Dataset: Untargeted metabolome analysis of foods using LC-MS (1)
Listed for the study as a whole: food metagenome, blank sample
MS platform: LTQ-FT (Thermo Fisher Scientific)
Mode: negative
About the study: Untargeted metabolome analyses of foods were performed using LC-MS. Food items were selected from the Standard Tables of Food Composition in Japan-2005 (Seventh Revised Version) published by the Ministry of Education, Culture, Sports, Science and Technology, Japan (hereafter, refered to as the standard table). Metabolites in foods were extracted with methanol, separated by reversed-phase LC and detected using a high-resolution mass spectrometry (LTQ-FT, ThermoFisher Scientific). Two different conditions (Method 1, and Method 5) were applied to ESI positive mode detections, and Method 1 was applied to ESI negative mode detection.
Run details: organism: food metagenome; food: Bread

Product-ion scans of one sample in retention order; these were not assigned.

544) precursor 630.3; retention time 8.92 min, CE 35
630.5 / 26; 604.8 / 25; 600.3 / 44; 583.6 / 37; 570.2 / 16; 543.2 / 55
542.0 / 46; 540.1 / 100; 515.3 / 25; 498.0 / 16; 492.4 / 39; 484.9 / 10
482.9 / 29; 480.2 / 67; 414.3 / 29; 408.4 / 27; 402.2 / 23; 390.3 / 13
372.0 / 26; 330.0 / 12; 272.3 / 29

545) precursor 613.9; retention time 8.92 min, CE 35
597.8 / 24; 595.4 / 77; 591.3 / 20; 583.4 / 16; 569.8 / 36; 568.0 / 61
567.2 / 93; 525.9 / 37; 523.9 / 23; 523.2 / 28; 486.7 / 19; 479.9 / 12
468.6 / 37; 467.6 / 12; 428.5 / 22; 312.8 / 28; 271.2 / 100

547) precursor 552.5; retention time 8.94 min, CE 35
537.5 / 7; 536.5 / 18; 534.7 / 100; 533.8 / 55; 532.2 / 18; 506.9 / 51
505.9 / 79; 463.8 / 19; 455.9 / 8

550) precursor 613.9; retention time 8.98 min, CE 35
595.4 / 100; 586.8 / 43; 584.1 / 79; 580.2 / 18; 578.3 / 97; 568.9 / 63
568.0 / 18; 567.0 / 67; 525.7 / 43; 524.7 / 27; 452.1 / 15; 433.5 / 54
339.2 / 39

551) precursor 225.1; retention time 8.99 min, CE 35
207.3 / 31; 205.1 / 32; 197.2 / 4; 189.2 / 5; 186.8 / 3; 180.9 / 10
179.1 / 100; 167.1 / 6; 163.1 / 5; 130.2 / 3; 127.0 / 3; 111.0 / 9

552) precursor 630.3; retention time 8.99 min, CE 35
614.8 / 51; 611.8 / 89; 607.1 / 100; 603.7 / 6; 592.1 / 38; 586.4 / 12
583.8 / 30; 581.1 / 13; 570.2 / 38; 543.2 / 10; 542.4 / 13; 540.4 / 48
539.7 / 34; 454.4 / 19; 420.4 / 19; 390.5 / 40; 372.1 / 20; 360.3 / 28

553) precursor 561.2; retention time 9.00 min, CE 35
542.7 / 10; 538.4 / 83; 537.8 / 30; 525.1 / 21; 515.0 / 100; 487.4 / 15
484.9 / 25; 473.7 / 22; 470.9 / 82; 440.9 / 14; 398.3 / 18; 363.3 / 18
361.3 / 36; 358.0 / 11; 338.1 / 9; 290.2 / 25; 197.9 / 17

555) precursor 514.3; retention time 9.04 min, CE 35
514.4 / 37; 507.0 / 17; 505.3 / 37; 496.8 / 52; 495.5 / 24; 494.8 / 25
493.7 / 12; 468.2 / 100; 456.1 / 13; 455.0 / 60; 447.0 / 13; 442.2 / 47
439.6 / 15; 434.9 / 31; 368.0 / 13; 313.0 / 22; 288.2 / 65; 270.4 / 12

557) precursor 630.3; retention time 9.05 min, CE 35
613.2 / 55; 612.5 / 100; 598.5 / 64; 586.8 / 92; 586.1 / 10; 584.6 / 24
583.9 / 11; 572.6 / 49; 558.1 / 23; 556.1 / 58; 552.4 / 13; 542.9 / 47
540.3 / 21; 539.6 / 25; 471.2 / 92; 449.9 / 32; 420.1 / 67; 390.3 / 26
373.1 / 36; 372.2 / 8; 278.3 / 18

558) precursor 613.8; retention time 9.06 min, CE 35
608.2 / 36; 596.9 / 81; 595.9 / 47; 595.1 / 21; 591.7 / 49; 575.4 / 11
570.4 / 38; 568.0 / 100; 566.3 / 22; 533.5 / 15; 527.0 / 84; 525.9 / 13
523.3 / 13; 411.1 / 11

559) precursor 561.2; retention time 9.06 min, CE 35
552.8 / 45; 543.3 / 5; 542.6 / 11; 537.8 / 100; 525.4 / 16; 524.8 / 15
517.2 / 4; 516.1 / 32; 514.9 / 41; 498.7 / 10; 474.2 / 12; 471.4 / 19
470.3 / 45; 447.1 / 13; 446.3 / 28; 430.1 / 8; 424.9 / 23; 399.4 / 12
305.0 / 14

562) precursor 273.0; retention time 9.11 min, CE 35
255.2 / 1; 228.9 / 46; 158.9 / 100; 145.1 / 1; 114.9 / 3

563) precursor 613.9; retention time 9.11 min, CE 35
613.8 / 4; 590.4 / 3; 577.7 / 4; 569.0 / 6; 568.1 / 12; 567.0 / 20
542.2 / 2; 541.0 / 2; 524.1 / 7; 501.1 / 4; 500.2 / 17; 498.9 / 100
497.2 / 6; 476.5 / 5; 463.5 / 5; 449.1 / 2; 423.1 / 3; 355.3 / 4

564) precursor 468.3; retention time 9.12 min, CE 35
450.0 / 39; 445.2 / 11; 440.9 / 16; 431.9 / 11; 424.9 / 12; 424.1 / 30
421.8 / 100; 412.4 / 34; 407.8 / 21; 406.2 / 16; 401.0 / 7; 395.1 / 9
393.8 / 15; 385.2 / 11; 384.2 / 14; 380.0 / 29; 378.1 / 67; 360.4 / 25
355.2 / 13; 353.7 / 90; 353.0 / 14; 348.3 / 34; 312.4 / 9; 288.1 / 9
270.3 / 5

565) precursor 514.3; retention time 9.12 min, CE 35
505.1 / 9; 497.0 / 5; 495.8 / 4; 491.6 / 6; 488.9 / 17; 487.0 / 5
482.9 / 2; 471.1 / 3; 470.0 / 13; 468.9 / 5; 467.9 / 31; 459.2 / 18
442.9 / 5; 441.1 / 12; 440.4 / 9; 429.0 / 3; 424.4 / 2; 407.6 / 2
400.9 / 100; 398.3 / 9; 383.1 / 4; 287.5 / 14; 286.9 / 8; 271.3 / 6
246.0 / 2; 245.1 / 5; 190.8 / 3

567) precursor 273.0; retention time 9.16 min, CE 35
228.9 / 35; 228.2 / 4; 198.9 / 3; 158.9 / 100; 115.0 / 5

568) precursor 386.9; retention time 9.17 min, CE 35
341.3 / 1; 273.0 / 100; 272.2 / 8; 271.0 / 6

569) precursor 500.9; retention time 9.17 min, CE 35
455.2 / 4; 427.0 / 2; 386.9 / 100; 386.2 / 24; 385.0 / 11; 273.0 / 42
271.1 / 1; 159.0 / 3

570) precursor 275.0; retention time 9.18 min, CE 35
247.1 / 1; 231.0 / 50; 229.9 / 9; 228.9 / 3; 201.0 / 2; 161.0 / 98
159.9 / 23; 158.9 / 100; 116.8 / 5; 115.9 / 1; 114.9 / 5

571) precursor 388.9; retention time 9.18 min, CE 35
342.9 / 1; 275.0 / 100; 274.0 / 53; 273.0 / 68; 272.0 / 2

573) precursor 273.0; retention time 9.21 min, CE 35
228.9 / 30; 199.0 / 2; 158.9 / 100; 114.9 / 4

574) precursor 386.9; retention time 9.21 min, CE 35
272.9 / 100; 271.0 / 3

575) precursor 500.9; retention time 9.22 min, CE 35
455.1 / 1; 387.0 / 100; 386.2 / 22; 385.0 / 9; 273.0 / 45; 271.4 / 1
158.9 / 2

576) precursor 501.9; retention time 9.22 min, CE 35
427.0 / 1; 387.9 / 65; 386.9 / 100; 385.0 / 4; 274.0 / 16; 273.0 / 47
229.0 / 1; 158.9 / 3

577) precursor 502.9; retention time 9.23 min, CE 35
457.0 / 1; 428.1 / 1; 388.9 / 98; 387.9 / 100; 386.9 / 72; 275.0 / 29
274.0 / 29; 273.0 / 53; 160.1 / 1; 159.0 / 4

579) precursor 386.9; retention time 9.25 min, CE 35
272.9 / 100; 271.1 / 3

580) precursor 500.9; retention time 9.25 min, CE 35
387.0 / 100; 386.2 / 20; 385.0 / 7; 272.9 / 44; 159.0 / 3

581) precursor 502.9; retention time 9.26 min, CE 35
389.0 / 100; 388.0 / 89; 387.0 / 53; 386.3 / 6; 275.0 / 26; 274.0 / 28
272.9 / 48; 229.0 / 1; 160.0 / 1; 159.0 / 4

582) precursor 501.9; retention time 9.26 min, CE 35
387.9 / 43; 386.9 / 100; 385.1 / 3; 274.0 / 12; 273.0 / 45; 159.0 / 3

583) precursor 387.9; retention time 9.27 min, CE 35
274.0 / 42; 273.0 / 100; 271.1 / 2

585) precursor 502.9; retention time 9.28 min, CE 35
388.9 / 93; 388.0 / 100; 386.9 / 62; 275.1 / 29; 274.0 / 30; 273.0 / 49
160.1 / 1; 159.0 / 3

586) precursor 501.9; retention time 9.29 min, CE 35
387.9 / 45; 386.9 / 100; 385.0 / 4; 274.1 / 14; 273.0 / 45; 158.9 / 3

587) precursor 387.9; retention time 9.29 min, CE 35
274.0 / 69; 272.9 / 100; 271.1 / 2

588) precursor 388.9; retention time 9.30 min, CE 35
275.0 / 95; 274.0 / 100; 273.0 / 88; 159.0 / 1

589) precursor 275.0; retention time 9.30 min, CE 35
231.0 / 45; 229.9 / 13; 228.9 / 1; 218.9 / 1; 201.0 / 4; 160.9 / 82
159.9 / 35; 158.9 / 100; 117.0 / 3; 115.9 / 2; 114.9 / 5

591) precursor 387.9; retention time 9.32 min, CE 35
274.0 / 52; 273.0 / 100; 271.1 / 2

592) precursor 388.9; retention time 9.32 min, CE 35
275.0 / 90; 274.0 / 100; 273.0 / 90; 159.0 / 1

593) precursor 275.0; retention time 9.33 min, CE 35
230.9 / 34; 229.9 / 24; 219.0 / 1; 201.0 / 3; 200.1 / 2; 160.9 / 59
160.0 / 51; 159.0 / 100; 116.9 / 3; 116.0 / 2; 114.9 / 5

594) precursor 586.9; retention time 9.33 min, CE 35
569.1 / 1; 542.9 / 2; 541.8 / 1; 540.9 / 100; 540.3 / 15; 473.1 / 5
472.3 / 2; 471.0 / 1; 427.0 / 4

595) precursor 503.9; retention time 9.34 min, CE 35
459.0 / 2; 389.9 / 33; 389.0 / 100; 388.1 / 37; 387.0 / 27; 276.1 / 5
275.0 / 31; 274.0 / 17; 273.0 / 28; 159.0 / 3

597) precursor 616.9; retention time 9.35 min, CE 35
502.9 / 100; 501.9 / 97; 501.0 / 45; 500.0 / 4; 389.0 / 10; 388.0 / 11
387.1 / 16; 275.2 / 4; 274.1 / 4; 273.0 / 9

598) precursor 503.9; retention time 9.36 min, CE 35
458.9 / 2; 390.0 / 35; 389.0 / 100; 388.2 / 42; 387.0 / 29; 276.0 / 6
275.0 / 35; 274.0 / 16; 273.0 / 31; 161.1 / 2; 158.9 / 3

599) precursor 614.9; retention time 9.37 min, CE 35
500.9 / 100; 500.2 / 19; 499.2 / 7; 386.9 / 16; 273.0 / 7

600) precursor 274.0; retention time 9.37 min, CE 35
229.9 / 20; 228.9 / 21; 200.0 / 2; 199.0 / 1; 160.0 / 40; 158.9 / 100
115.9 / 2; 114.9 / 5

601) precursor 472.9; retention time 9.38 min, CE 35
427.0 / 100

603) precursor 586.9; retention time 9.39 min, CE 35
540.8 / 100; 472.8 / 5; 427.0 / 4; 273.0 / 1

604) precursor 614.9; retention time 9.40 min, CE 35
500.9 / 100; 500.1 / 20; 499.0 / 6; 387.0 / 17; 273.1 / 7

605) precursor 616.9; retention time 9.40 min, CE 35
502.9 / 100; 502.0 / 96; 500.9 / 47; 389.0 / 12; 388.0 / 12; 387.0 / 13
275.1 / 3; 274.0 / 4; 273.0 / 7

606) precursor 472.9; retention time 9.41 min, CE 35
426.9 / 100

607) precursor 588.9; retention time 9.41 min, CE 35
560.8 / 1; 542.9 / 100; 541.8 / 59; 475.0 / 4; 474.0 / 2; 429.1 / 4
428.1 / 1; 273.0 / 2

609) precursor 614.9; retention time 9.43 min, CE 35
500.9 / 100; 500.1 / 17; 499.0 / 6; 387.0 / 18; 273.0 / 6
